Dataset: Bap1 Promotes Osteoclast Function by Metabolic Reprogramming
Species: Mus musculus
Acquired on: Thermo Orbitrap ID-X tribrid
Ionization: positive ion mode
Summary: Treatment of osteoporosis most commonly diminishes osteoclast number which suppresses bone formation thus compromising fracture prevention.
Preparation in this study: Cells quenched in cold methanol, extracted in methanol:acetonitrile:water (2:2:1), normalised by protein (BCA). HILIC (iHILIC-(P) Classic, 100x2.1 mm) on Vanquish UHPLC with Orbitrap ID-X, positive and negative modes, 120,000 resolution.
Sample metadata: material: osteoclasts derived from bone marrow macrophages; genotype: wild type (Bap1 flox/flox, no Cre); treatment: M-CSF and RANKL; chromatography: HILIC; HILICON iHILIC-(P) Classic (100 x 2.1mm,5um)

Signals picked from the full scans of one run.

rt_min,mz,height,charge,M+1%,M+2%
3.44,74.060,1.4e4,-,-,-
3.44,276.196,1.2e4,-,-,-
3.44,98.073,1.1e4,-,-,-
3.44,209.154,8.6e3,-,-,-
3.47,552.060,2.6e4,-,-,-
3.47,95.024,2.4e4,-,-,-
3.47,717.414,2.2e4,-,-,-
3.47,338.342,2.1e4,-,-,-
3.47,205.082,1.9e4,-,-,-
3.47,555.056,1.8e4,-,-,-
3.47,190.086,1.8e4,-,-,-
3.47,607.382,1.7e4,-,-,-
3.47,343.006,1.6e4,-,-,-
3.47,720.020,1.6e4,-,-,-
3.47,396.261,1.6e4,-,-,-
3.47,75.055,1.4e4,-,-,-
3.47,392.185,1.3e4,-,-,-
3.47,506.308,1.3e4,-,-,-
3.47,102.055,1.2e4,-,-,-
3.47,149.082,1.1e4,-,-,-
3.47,557.377,9.9e3,-,-,-
3.47,341.009,9.7e3,-,-,-
3.47,197.117,8.4e3,-,-,-
3.50,127.073,7.2e4,-,-,-
3.50,433.248,4.8e4,-,-,-
3.50,327.214,3.5e4,-,-,-
3.50,339.048,2.7e4,-,-,-
3.50,395.048,2.6e4,-,-,-
3.50,130.086,2.5e4,-,-,-
3.50,543.387,2.3e4,-,-,-
3.50,607.060,2.3e4,-,-,-
3.50,492.289,1.8e4,-,-,-
3.50,621.361,1.7e4,-,-,-
3.50,808.586,1.6e4,-,-,-
3.50,758.569,1.3e4,-,-,-
3.50,547.328,1.2e4,-,-,-
3.50,486.340,9.7e3,-,-,-
3.53,298.347,2.3e5,1,19,-
3.53,287.044,1.3e5,-,-,-
3.53,391.054,6.6e4,-,-,-
3.53,714.065,5.9e4,-,-,-
3.53,242.158,4.9e4,-,-,-
3.53,631.824,2.9e4,2,70,-
3.53,450.048,2.4e4,-,-,-
3.53,502.335,2.4e4,-,-,-
3.53,551.061,2.4e4,-,-,-
3.53,230.047,2.2e4,-,-,-
3.53,503.051,1.8e4,-,-,-
3.53,474.329,1.5e4,-,-,-
3.53,365.550,1.3e4,-,-,-
3.53,341.045,1.2e4,-,-,-
3.53,660.064,1.1e4,-,-,-
3.53,186.113,9.1e3,-,-,-
3.56,283.050,1.2e5,-,-,-
3.56,289.041,4.5e4,-,-,-
3.56,497.060,3.3e4,-,-,-
3.56,553.059,3.3e4,-,-,-
3.56,442.060,2.8e4,-,-,-
3.56,214.253,1.6e4,-,-,-
3.56,418.553,1.2e4,-,-,-
3.59,554.057,2.9e4,-,-,-
3.62,718.058,2.8e4,-,-,-
3.62,532.326,2.4e4,-,-,-
3.62,194.070,1.5e4,-,-,-
3.62,258.279,1.3e4,-,-,-
3.62,345.003,1.2e4,-,-,-
3.65,716.061,4.8e4,-,-,-
3.65,344.042,3.6e4,-,-,-
3.65,232.044,2.9e4,-,-,-
3.65,605.064,1.9e4,-,-,-
3.67,118.090,9.8e4,-,-,-
3.67,270.315,8.6e4,-,-,-
3.67,119.083,7.3e4,-,-,-
3.67,118.091,6.3e4,-,-,-
3.67,235.165,4.4e4,-,-,-
3.67,176.139,2.9e4,-,-,-
3.67,696.368,2.7e4,-,-,-
3.70,407.265,2.0e5,-,-,-
3.70,400.378,1.3e5,-,-,-
3.70,629.839,7.8e4,2,53,-
3.70,342.337,3.8e4,-,-,-
3.70,641.348,1.6e4,-,-,-
3.73,604.384,2.4e5,1,51,-
3.73,262.165,1.8e5,-,-,-
3.73,173.478,1.8e5,-,-,-
3.73,435.271,1.6e5,1,25,-
3.73,495.238,8.5e4,-,-,-
3.73,137.031,5.3e4,-,-,-
3.76,137.051,1.2e5,-,-,-
3.76,640.438,5.0e4,-,-,-
3.76,67.272,2.1e4,-,-,-
3.79,85.028,1.6e5,-,-,-
3.79,559.151,1.5e5,-,-,-
3.79,204.119,1.5e5,-,-,-
3.79,634.339,1.2e5,2,72,-
3.79,552.309,7.9e4,-,-,-
3.79,144.102,7.7e4,-,-,-
3.79,318.300,7.0e4,-,-,-
3.79,429.173,6.2e4,-,-,-
3.79,145.049,5.9e4,-,-,-
3.79,478.321,5.5e4,-,-,-
3.79,513.267,4.7e4,-,-,-
3.79,307.044,4.4e4,-,-,-
3.79,813.395,3.8e4,-,-,-
3.79,373.062,3.4e4,-,-,-
3.81,270.085,1.2e5,-,-,-
3.81,372.347,1.0e5,-,-,-
3.81,400.183,8.0e4,-,-,-
3.81,94.040,8.0e4,-,-,-
3.81,137.040,6.3e4,-,-,-
3.81,269.097,4.4e4,-,-,-
3.81,314.146,3.7e4,-,-,-
3.81,120.066,3.5e4,-,-,-
3.81,480.176,3.4e4,-,-,-
3.81,137.084,3.1e4,-,-,-
3.84,204.129,1.1e5,-,-,-
3.84,137.053,9.7e4,-,-,-
3.84,132.105,9.5e4,-,-,-
3.84,137.057,7.6e4,-,-,-
3.84,205.120,5.8e4,-,-,-
3.84,133.099,5.7e4,-,-,-
3.84,459.183,5.5e4,-,-,-
3.84,137.034,4.7e4,-,-,-
3.84,486.340,3.7e4,-,-,-
3.84,137.035,3.7e4,-,-,-
3.84,204.132,3.5e4,-,-,-
3.84,137.056,3.5e4,-,-,-
3.84,136.997,3.2e4,-,-,-
3.84,137.095,2.6e4,-,-,-
3.84,536.344,2.2e4,-,-,-
3.87,191.103,1.7e5,-,-,-
3.87,299.208,1.7e5,-,-,-
3.87,204.128,1.3e5,-,-,-
3.87,469.241,1.2e5,-,-,-
3.87,316.234,6.8e4,-,-,-
3.87,86.098,5.4e4,-,-,-
3.87,445.277,5.4e4,-,-,-
3.87,431.250,4.5e4,-,-,-
3.87,458.333,3.9e4,-,-,-
3.87,289.151,3.7e4,-,-,-
3.87,461.261,3.7e4,-,-,-
3.87,641.362,3.3e4,-,-,-
3.87,453.228,3.0e4,-,-,-
3.87,86.098,2.7e4,-,-,-
3.87,119.037,2.7e4,-,-,-
3.90,249.673,9.3e4,-,-,-
3.90,665.843,9.3e4,2,57,-
3.90,256.300,9.0e4,-,-,-
3.90,512.319,4.1e4,-,-,-
3.90,563.355,4.0e4,-,-,-
3.90,285.217,3.8e4,-,-,-
3.90,502.288,3.7e4,-,-,-
3.90,470.334,2.7e4,-,-,-
3.93,173.479,1.2e5,-,-,-
3.93,730.167,6.9e4,-,-,-
3.93,417.271,5.3e4,-,-,-
3.93,442.230,4.9e4,-,-,-
3.93,432.238,2.0e4,-,-,-
3.95,594.325,1.7e5,1,29,-
3.95,716.346,3.4e4,-,-,-
3.95,585.840,3.2e4,-,-,-
3.95,422.259,3.2e4,-,-,-
3.95,95.060,2.8e4,-,-,-
3.95,345.003,1.8e4,-,-,-
3.95,443.225,1.7e4,-,-,-
3.98,488.271,9.9e4,-,-,-
3.98,402.358,5.3e4,-,-,-
3.98,545.835,4.6e4,-,-,-
3.98,559.308,3.2e4,-,-,-
3.98,775.419,3.1e4,-,-,-
3.98,374.203,3.0e4,-,-,-
3.98,745.372,2.6e4,-,-,-
3.98,165.114,2.5e4,-,-,-
3.98,536.185,2.2e4,-,-,-
3.98,75.055,1.3e4,-,-,-
4.01,379.236,9.1e4,2,31,-
4.01,432.209,8.6e4,-,-,-
4.01,162.076,7.7e4,-,-,-
4.01,773.451,4.8e4,-,-,-
4.01,602.832,3.7e4,2,65,-
4.01,518.309,3.2e4,-,-,-
4.01,555.361,3.2e4,-,-,-
4.01,272.171,2.8e4,-,-,-
4.01,386.203,2.8e4,-,-,-
4.01,488.319,2.6e4,-,-,-
4.01,144.982,2.4e4,-,-,-
4.01,97.065,1.3e4,-,-,-
4.01,135.030,1.2e4,-,-,-
4.04,268.104,2.5e5,1,11,-
4.04,479.261,1.5e5,1,23,-
4.04,421.256,1.3e5,-,-,-
4.04,341.182,1.3e5,-,-,-
4.04,453.204,5.9e4,2,41,-
4.04,153.041,5.2e4,-,-,-
4.04,575.304,3.9e4,-,-,-
4.04,500.356,3.7e4,-,-,-
4.04,403.212,3.1e4,-,-,-
4.04,425.222,2.5e4,-,-,-
4.04,86.098,2.2e4,-,-,-
4.04,93.045,2.1e4,-,-,-
4.04,550.335,1.5e4,-,-,-
4.04,571.335,1.4e4,-,-,-
4.04,183.035,1.3e4,-,-,-
4.04,278.184,1.1e4,-,-,-
4.07,515.355,1.0e5,1,33,-
4.07,224.113,8.3e4,-,-,-
4.07,446.276,4.1e4,-,-,-
4.07,303.166,3.1e4,-,-,-
4.07,69.070,2.9e4,-,-,-
4.07,348.326,2.8e4,-,-,-
4.07,334.191,2.7e4,-,-,-
4.07,153.054,2.5e4,-,-,-
4.07,195.123,2.5e4,-,-,-
4.07,504.318,2.5e4,-,-,-
4.07,571.309,2.2e4,-,-,-
4.07,359.192,2.0e4,-,-,-
4.07,381.177,1.7e4,-,-,-
4.10,138.055,1.3e5,-,-,-
4.10,628.414,7.5e4,1,32,-
4.10,419.244,7.5e4,-,-,-
4.10,412.690,6.9e4,2,38,-
4.10,228.269,6.7e4,-,-,-
4.10,88.076,5.4e4,-,-,-
4.10,222.097,5.2e4,-,-,-
4.10,186.076,4.7e4,-,-,-
4.10,488.308,4.2e4,-,-,-
4.10,526.287,3.9e4,-,-,-
4.10,790.944,3.3e4,2,67,-
4.10,532.324,3.1e4,-,-,-
4.10,375.206,2.8e4,-,-,-
4.10,96.044,2.7e4,-,-,-
4.10,548.286,2.4e4,-,-,-
4.10,573.343,2.3e4,-,-,-
4.10,518.282,2.3e4,-,-,-
4.10,144.066,2.2e4,-,-,-
4.10,398.203,2.0e4,-,-,-
4.10,126.055,1.7e4,-,-,-
4.10,84.044,1.2e4,-,-,-
4.12,393.250,2.1e5,1,19,-
4.12,204.087,1.5e5,-,-,-
4.12,391.237,1.1e5,1,24,-
4.12,460.313,1.1e5,-,-,-
4.12,521.261,9.1e4,1,22,-
4.12,530.282,8.7e4,-,-,-
4.12,492.293,5.9e4,1,29,-
4.12,843.420,4.9e4,-,-,-
4.12,206.102,3.6e4,-,-,-
4.12,506.309,3.2e4,-,-,-
4.12,304.212,2.4e4,-,-,-
4.12,475.251,2.3e4,-,-,-
4.12,646.340,2.2e4,-,-,-
4.12,301.150,2.1e4,-,-,-
4.12,313.198,2.0e4,-,-,-
4.12,502.262,2.0e4,-,-,-
4.12,508.313,1.7e4,-,-,-
4.12,111.055,1.6e4,-,-,-
4.12,181.064,1.3e4,-,-,-
4.15,302.305,5.5e4,-,-,-
4.15,492.212,4.2e4,-,-,-
4.15,148.097,4.0e4,-,-,-
4.15,599.376,4.0e4,-,-,-
4.15,474.282,3.4e4,-,-,-
4.15,637.302,3.1e4,-,-,-
4.15,378.169,2.8e4,-,-,-
4.15,237.090,2.0e4,-,-,-
4.15,718.022,1.7e4,-,-,-
4.15,214.253,1.7e4,-,-,-
4.15,589.319,1.5e4,-,-,-
4.15,221.092,1.0e4,-,-,-
4.18,499.251,1.1e5,1,20,-
4.18,248.149,7.3e4,-,-,-
4.18,692.328,4.2e4,-,-,-
4.18,873.431,4.0e4,1,37,-
4.18,656.398,3.7e4,-,-,-
4.18,543.361,3.3e4,-,-,-
4.18,312.167,3.0e4,-,-,-
4.18,500.272,2.7e4,-,-,-
4.18,762.439,2.5e4,-,-,-
4.18,478.302,2.5e4,-,-,-
4.18,540.278,2.2e4,-,-,-
4.18,506.227,2.2e4,-,-,-
4.18,557.293,2.1e4,-,-,-
4.18,271.202,1.8e4,-,-,-
4.18,449.206,1.8e4,-,-,-
4.18,614.399,1.7e4,-,-,-
4.18,516.277,1.6e4,-,-,-
4.18,484.324,1.4e4,-,-,-
4.21,429.234,1.5e5,1,21,-
4.21,990.524,5.1e4,1,60,-
4.21,767.896,4.9e4,2,55,-
4.21,447.245,4.5e4,-,-,-
4.21,422.734,4.3e4,-,-,-
4.21,474.329,3.9e4,-,-,-
4.21,844.460,3.9e4,-,-,-
4.21,856.405,3.6e4,-,-,-
4.21,754.362,3.5e4,-,-,-
4.21,644.398,3.0e4,-,-,-
4.21,347.156,2.5e4,-,-,-
4.21,538.280,2.3e4,-,-,-
4.21,872.076,2.2e4,-,-,-
4.21,532.772,2.1e4,-,-,-
4.21,524.265,2.0e4,-,-,-
4.21,674.845,1.7e4,2,91,-
4.21,511.262,1.2e4,-,-,-
4.21,286.044,1.1e4,-,-,-
4.21,110.060,1.0e4,-,-,-
4.24,133.032,1.5e5,-,-,-
4.24,417.234,5.6e4,-,-,-
4.24,481.204,4.1e4,-,-,-
4.24,346.197,4.0e4,-,-,-
4.24,477.238,3.8e4,-,-,-
4.24,461.236,2.7e4,-,-,-
4.24,244.649,2.7e4,-,-,-
4.24,541.273,2.4e4,-,-,-
4.24,750.414,2.1e4,-,-,-
4.24,458.272,2.0e4,-,-,-
4.24,953.468,1.9e4,-,-,-
4.24,125.107,1.6e4,-,-,-
4.24,424.219,1.4e4,-,-,-
4.24,504.266,1.4e4,-,-,-
4.27,651.317,1.1e5,1,34,-
4.27,488.290,9.3e4,1,31,-
4.27,587.263,4.2e4,-,-,-
4.27,556.054,3.8e4,-,-,-
4.27,520.242,3.7e4,-,-,-
4.27,608.059,3.6e4,-,-,-
4.27,387.235,3.4e4,-,-,-
4.27,431.225,3.2e4,-,-,-
4.27,522.293,2.9e4,-,-,-
4.27,804.390,2.7e4,-,-,-
4.27,495.245,2.2e4,-,-,-
4.27,715.377,2.2e4,-,-,-
4.27,550.299,2.2e4,-,-,-
4.27,174.124,2.0e4,-,-,-
4.27,506.244,1.9e4,-,-,-
4.27,95.024,1.9e4,-,-,-
4.27,145.134,1.3e4,-,-,-
4.27,312.547,1.0e4,-,-,-
4.30,227.114,1.7e5,-,-,-
4.30,104.053,1.7e5,-,-,-
4.30,269.113,1.1e5,-,-,-
4.30,102.128,1.0e5,-,-,-
4.30,721.055,9.4e4,-,-,-
4.30,722.888,8.8e4,2,72,-
4.30,371.193,8.1e4,-,-,-
4.30,516.314,6.7e4,-,-,-
4.30,532.255,6.7e4,-,-,-
4.30,416.214,6.0e4,-,-,-
4.30,362.138,5.9e4,-,-,-
4.30,361.172,4.7e4,-,-,-
4.30,170.118,4.5e4,-,-,-
4.30,474.256,4.4e4,-,-,-
4.30,455.250,3.7e4,-,-,-
4.30,502.335,3.2e4,-,-,-
4.30,687.216,3.1e4,-,-,-
4.30,440.225,3.0e4,-,-,-
4.30,393.177,3.0e4,-,-,-
4.30,110.071,2.8e4,-,-,-
4.30,587.351,2.3e4,-,-,-
4.30,300.290,2.0e4,-,-,-
4.30,522.275,2.0e4,-,-,-
4.30,226.180,1.1e4,-,-,-
4.33,714.065,1.3e5,-,-,-
4.33,597.332,7.6e4,2,59,-
4.33,310.151,5.3e4,-,-,-
4.33,484.689,5.2e4,-,-,-
4.33,129.102,5.2e4,-,-,-
4.33,260.124,4.4e4,-,-,-
4.33,431.261,3.9e4,-,-,-
4.33,532.273,3.7e4,-,-,-
4.33,302.219,3.3e4,-,-,-
4.33,390.198,3.2e4,-,-,-
4.33,485.235,3.1e4,-,-,-
4.33,723.053,2.1e4,-,-,-
4.33,167.082,1.8e4,-,-,-
4.33,449.049,1.7e4,-,-,-
4.33,462.220,1.7e4,-,-,-
4.33,520.280,1.4e4,-,-,-
4.33,527.776,1.3e4,-,-,-
4.33,617.362,1.3e4,-,-,-
4.36,504.212,1.0e5,-,-,-
4.36,424.208,9.6e4,-,-,-
4.36,362.192,3.9e4,-,-,-
4.36,102.055,3.8e4,-,-,-
4.36,447.220,3.6e4,-,-,-
4.36,566.294,3.2e4,1,40,-
4.36,548.804,3.1e4,-,-,-
4.36,522.304,3.0e4,-,-,-
4.36,428.214,3.0e4,-,-,-
4.36,545.293,2.6e4,-,-,-
4.36,264.652,2.4e4,-,-,-
4.36,595.273,1.9e4,-,-,-
4.36,136.076,1.2e4,-,-,-
4.36,711.570,9.2e3,-,-,-
4.38,536.308,2.2e5,1,31,-
4.38,358.197,9.9e4,1,19,-
4.38,296.124,8.5e4,-,-,-
4.38,580.309,6.6e4,-,-,-
4.38,607.060,6.4e4,-,-,-
4.38,257.124,5.2e4,-,-,-
